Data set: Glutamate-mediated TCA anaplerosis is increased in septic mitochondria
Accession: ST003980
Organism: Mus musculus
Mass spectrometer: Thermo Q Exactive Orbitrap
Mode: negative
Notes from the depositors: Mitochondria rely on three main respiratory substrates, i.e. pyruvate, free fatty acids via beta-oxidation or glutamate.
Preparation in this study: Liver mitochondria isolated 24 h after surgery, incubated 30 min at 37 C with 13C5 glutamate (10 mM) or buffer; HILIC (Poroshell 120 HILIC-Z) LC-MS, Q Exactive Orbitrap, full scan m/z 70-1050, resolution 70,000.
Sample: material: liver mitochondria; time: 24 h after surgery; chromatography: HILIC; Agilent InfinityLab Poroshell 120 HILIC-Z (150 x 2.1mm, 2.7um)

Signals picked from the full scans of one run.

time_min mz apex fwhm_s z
10.30 662.102 1.9e7 9 1
10.31 103.040 2.9e7 18 -
10.36 185.044 5.5e6 11 -
10.37 103.040 1.9e7 2 -
10.42 141.017 2.5e7 6 -
10.43 185.044 6.4e6 5 -
10.47 103.040 2.6e7 6 -
10.49 103.040 3.0e7 3 -
10.49 141.017 2.6e7 3 -
10.53 141.017 2.7e7 6 -
10.59 185.044 7.6e6 14 -
10.62 103.040 3.1e7 9 -
10.62 141.017 2.6e7 11 -
10.71 103.040 3.5e7 7 1
10.72 141.017 2.7e7 3 1
10.77 141.017 2.1e7 2 -
10.79 103.040 3.2e7 13 -
10.91 141.017 2.5e7 8 -
10.96 323.029 4.9e7 11 1
11.00 103.040 2.4e7 3 -
11.02 141.017 2.3e7 2 -
11.04 103.040 2.5e7 4 -
11.06 103.040 3.5e7 3 -
11.09 103.040 2.6e7 2 -
11.13 141.017 2.3e7 6 -
11.13 229.156 7.5e6 20 1
11.13 185.044 6.2e6 61 -
11.18 103.040 2.8e7 4 -
11.18 141.017 2.2e7 4 -
11.21 103.040 3.5e7 4 1
11.25 103.040 2.8e7 2 1
11.42 103.040 3.0e7 5 -
11.44 103.040 2.9e7 2 -
11.47 103.040 3.0e7 5 -
11.56 141.017 2.4e7 16 -
11.60 103.040 3.6e7 9 -
11.60 87.045 5.5e6 3 -
11.62 87.045 5.8e6 12 -
11.64 141.017 2.1e7 4 -
11.65 214.182 6.5e6 81 -
11.71 103.040 2.5e7 8 -
11.75 87.045 6.9e6 8 -
11.76 259.131 6.0e6 13 1
11.77 103.040 2.0e7 3 -
11.93 141.017 2.3e7 13 -
11.93 103.040 2.2e7 13 -
11.94 87.045 9.8e6 2 -
11.98 87.045 1.1e7 2 -
11.99 218.104 5.5e6 4 -
12.04 141.017 2.3e7 12 -
12.04 87.045 1.2e7 4 -
12.05 103.040 1.6e7 5 -
12.13 218.104 1.1e7 9 1
12.18 141.017 2.0e7 6 -
12.19 346.056 1.4e7 2 -
12.25 346.056 3.5e7 4 -
12.29 141.017 1.6e7 6 -
12.32 346.056 6.0e7 8 1
12.33 693.119 5.8e6 8 1
12.34 87.045 2.1e7 7 -
12.40 87.045 2.2e7 2 -
12.43 87.045 2.4e7 3 -
12.43 141.017 1.8e7 6 -
12.44 103.040 1.2e7 6 -
12.47 87.045 2.6e7 2 -
12.49 87.045 2.7e7 5 -
12.49 103.040 1.2e7 4 -
12.52 103.040 1.1e7 7 -
12.53 87.045 2.9e7 2 -
12.56 87.045 3.4e7 4 -
12.61 103.040 1.0e7 2 -
12.64 87.045 3.6e7 4 1
12.64 141.017 2.1e7 11 -
12.64 103.040 1.1e7 4 -
12.67 87.045 3.2e7 5 1
12.69 212.076 5.4e6 32 -
12.72 87.045 2.2e7 2 -
12.73 141.017 2.1e7 4 -
12.74 87.045 2.2e7 8 -
12.78 103.040 8.8e6 2 -
12.83 103.040 9.4e6 7 -
12.85 87.045 2.5e7 3 -
12.85 141.017 2.0e7 7 -
12.87 87.045 2.6e7 2 -
12.91 87.045 3.3e7 3 -
12.94 141.017 1.9e7 2 -
12.95 87.045 3.6e7 6 -
12.96 103.040 8.6e6 7 -
12.97 212.076 5.6e6 6 -
13.01 87.045 3.7e7 3 -
13.02 141.017 1.9e7 2 -
13.04 141.017 1.9e7 2 -
13.04 103.040 8.5e6 5 -
13.11 87.045 4.3e7 11 1
13.12 103.040 8.0e6 6 -
13.14 87.045 3.6e7 2 1
13.17 87.045 4.4e7 5 1
13.20 141.017 2.0e7 5 -
13.22 103.040 6.4e6 4 -
13.25 87.045 4.6e7 6 -
